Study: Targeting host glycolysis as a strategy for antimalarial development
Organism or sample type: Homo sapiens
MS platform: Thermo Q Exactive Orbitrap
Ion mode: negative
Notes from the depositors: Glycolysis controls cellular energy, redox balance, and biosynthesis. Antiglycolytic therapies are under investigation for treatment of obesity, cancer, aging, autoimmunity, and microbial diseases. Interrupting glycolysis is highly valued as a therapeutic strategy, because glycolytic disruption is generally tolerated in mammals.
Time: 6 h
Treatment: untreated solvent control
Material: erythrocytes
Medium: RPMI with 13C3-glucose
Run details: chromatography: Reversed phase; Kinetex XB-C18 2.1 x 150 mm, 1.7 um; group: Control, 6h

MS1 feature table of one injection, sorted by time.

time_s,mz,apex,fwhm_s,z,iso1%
5,106.979,7.5e3,7,-,-
6,195.076,6.8e3,6,-,-
9,124.002,6.4e3,7,-,-
9,209.057,5.9e3,6,-,-
10,69.009,7.0e3,24,-,-
10,172.097,6.5e3,6,-,-
10,184.985,6.2e3,10,-,-
11,113.053,6.4e3,3,-,-
11,131.008,6.1e3,11,-,-
12,197.092,7.8e3,26,-,-
12,194.988,7.6e3,8,-,-
12,173.056,6.8e3,5,-,-
13,198.051,8.0e3,11,-,-
13,186.051,7.2e3,23,-,-
13,159.065,6.5e3,6,-,-
13,101.006,6.4e3,9,-,-
13,168.065,6.0e3,9,-,-
15,157.097,7.1e3,6,-,-
15,125.023,6.9e3,22,-,-
15,180.065,6.5e3,6,-,-
15,83.049,6.0e3,12,-,-
16,121.050,6.9e3,22,-,-
16,219.007,6.1e3,6,-,-
17,219.098,7.2e3,15,-,-
17,225.087,7.2e3,8,-,-
17,190.985,6.3e3,6,-,-
18,260.104,7.2e3,6,-,-
18,167.081,6.4e3,11,-,-
18,116.931,8.5e3,7,-,-
18,318.974,7.2e3,14,-,-
21,183.102,8.4e3,12,-,-
21,127.997,7.7e3,52,-,-
21,63.991,7.4e3,6,-,-
22,113.053,8.4e3,8,-,-
22,123.044,7.7e3,30,-,-
22,168.077,7.6e3,14,-,-
22,165.029,6.9e3,20,-,-
22,61.988,6.7e3,6,-,-
22,173.117,8.1e3,14,-,-
22,148.039,7.6e3,13,-,-
22,152.967,6.0e3,6,-,-
23,169.122,8.8e3,23,-,-
23,211.133,7.4e3,5,-,-
23,149.023,6.9e3,25,-,-
23,131.089,5.6e3,5,-,-
24,60.007,7.8e3,6,-,-
24,130.094,7.7e3,29,-,-
24,130.058,7.0e3,10,-,-
24,195.051,7.0e3,7,-,-
25,157.097,7.1e3,10,-,-
25,178.043,6.2e3,9,-,-
25,202.025,8.0e3,4,-,-
25,183.040,7.5e3,9,-,-
25,184.035,7.5e3,12,-,-
25,86.000,7.5e3,17,-,-
26,434.266,8.4e3,12,-,-
26,239.103,8.3e3,34,-,-
26,172.097,6.2e3,4,-,-
27,73.039,8.4e3,42,-,-
27,143.081,5.8e3,6,-,-
28,209.067,8.1e3,9,-,-
28,194.988,7.2e3,34,-,-
28,210.060,7.1e3,37,-,-
29,275.966,8.3e3,24,-,-
29,131.008,7.4e3,21,-,-
29,80.000,6.4e3,8,-,-
29,129.065,8.5e3,17,-,-
29,115.030,8.1e3,22,-,-
29,173.056,7.6e3,20,-,-
29,141.054,7.1e3,27,-,-
29,175.995,7.1e3,34,-,-
29,142.061,6.3e3,6,-,-
29,101.005,5.8e3,8,-,-
30,118.931,8.8e3,24,-,-
30,225.087,8.4e3,13,-,-
30,155.070,8.3e3,49,-,-
30,205.072,7.8e3,12,-,-
30,151.014,7.6e3,7,-,-
30,143.008,7.5e3,14,-,-
30,141.010,7.3e3,6,-,-
30,113.053,6.9e3,10,-,-
30,505.988,6.4e3,6,-,-
30,123.030,6.1e3,16,-,-
30,148.024,6.0e3,6,-,-
30,121.050,6.0e3,4,-,-
31,171.065,6.7e3,27,-,-
31,123.038,6.5e3,6,-,-
31,116.931,6.4e3,8,-,-
31,183.004,6.3e3,8,-,-
32,187.071,7.5e3,22,-,-
33,61.988,8.0e3,10,-,-
33,209.057,6.7e3,13,-,-
34,207.105,7.7e3,42,-,-
36,125.023,6.5e3,10,-,-
37,60.007,7.5e3,21,-,-
37,125.927,8.4e3,15,-,-
37,260.104,6.9e3,7,-,-
37,140.081,6.1e3,5,-,-
37,167.081,5.9e3,9,-,-
37,173.117,5.9e3,11,-,-
38,115.000,6.1e3,4,-,-
38,124.002,5.6e3,6,-,-
39,165.058,7.7e3,42,-,-
39,219.098,7.0e3,15,-,-
39,165.029,6.8e3,17,-,-
41,250.144,8.6e3,41,-,-
41,178.050,5.5e3,13,-,-
42,118.049,6.7e3,10,-,-
42,209.067,6.5e3,8,-,-
43,180.058,8.6e3,18,-,-
43,240.081,7.7e3,10,-,-
43,197.092,6.7e3,20,-,-
43,130.058,6.6e3,17,-,-
43,185.056,6.4e3,10,-,-
43,108.055,6.3e3,7,-,-
44,218.958,7.5e3,19,-,-
44,148.039,6.9e3,15,-,-
45,159.014,8.4e3,21,-,-
45,185.081,8.0e3,24,-,-
45,168.029,6.9e3,8,-,-
45,143.081,7.1e3,22,-,-
45,101.006,5.9e3,3,-,-
46,161.063,8.0e3,22,-,-
46,121.050,6.9e3,19,-,-
48,151.061,8.4e3,41,-,-
48,115.030,7.6e3,10,-,-
48,130.094,7.3e3,14,-,-
49,152.967,5.3e3,9,-,-
49,149.023,6.7e3,11,-,-
49,201.112,6.1e3,8,-,-
50,106.979,8.3e3,11,-,-
50,171.065,7.5e3,5,-,-
50,143.008,6.6e3,14,-,-
50,210.930,6.6e3,8,-,-
50,223.082,5.7e3,6,-,-
51,160.060,6.3e3,8,-,-
51,260.104,6.2e3,3,-,-
51,285.083,6.1e3,6,-,-
51,184.985,5.4e3,9,-,-
52,134.895,8.8e3,11,-,-
52,123.030,7.4e3,10,-,-
52,173.117,7.3e3,16,-,-
52,113.053,6.7e3,21,-,-
52,163.078,5.5e3,10,-,-
53,131.008,7.6e3,10,-,-
53,144.040,7.5e3,21,-,-
53,80.000,6.2e3,17,-,-
53,207.105,5.7e3,4,-,-
53,82.016,5.5e3,5,-,-
53,168.065,5.5e3,6,-,-
53,116.931,8.1e3,8,-,-
53,137.053,7.9e3,18,-,-
53,151.014,7.6e3,23,-,-
54,115.001,6.3e3,9,-,-
54,141.010,5.7e3,11,-,-
55,219.175,8.2e3,12,-,-
55,148.039,6.4e3,7,-,-
56,369.925,8.0e3,9,-,-
56,187.071,8.0e3,18,-,-
56,173.056,7.4e3,11,-,-
56,208.061,6.8e3,17,-,-
56,164.070,6.6e3,11,-,-
57,175.995,7.4e3,7,-,-
57,209.057,5.7e3,9,-,-
58,106.917,7.5e3,30,-,-
58,138.038,6.0e3,6,-,-
59,170.027,7.9e3,9,-,-
59,169.122,7.3e3,13,-,-
59,192.077,6.9e3,8,-,-
59,108.055,6.5e3,8,-,-
59,101.006,6.0e3,10,-,-
59,77.011,5.7e3,7,-,-
60,275.966,7.9e3,6,-,-
60,165.029,6.0e3,4,-,-
60,213.149,5.8e3,6,-,-
61,90.922,7.5e3,9,-,-
61,172.097,6.0e3,14,-,-
61,178.050,6.3e3,10,-,-
62,157.010,8.5e3,53,-,-
62,183.102,8.0e3,25,-,-
62,149.023,7.2e3,5,-,-
62,260.104,7.1e3,7,-,-
62,124.002,6.7e3,10,-,-
64,195.076,6.6e3,10,-,-
90,187.071,8.7e3,5,-,-
94,129.065,7.1e3,3,-,-
95,134.888,7.9e3,6,-,-
98,332.953,8.5e3,9,-,-
98,103.030,8.5e3,8,-,-
98,178.043,8.4e3,8,-,-
98,162.066,7.5e3,5,-,-
99,102.063,7.2e3,5,-,-
101,200.103,8.6e3,28,-,-
101,134.060,8.0e3,9,-,-
101,143.081,6.8e3,6,-,-
102,239.103,8.8e3,14,-,-
102,143.914,7.2e3,11,-,-
102,129.065,6.8e3,6,-,-
105,116.042,7.1e3,5,-,-
105,171.047,7.5e3,11,-,-
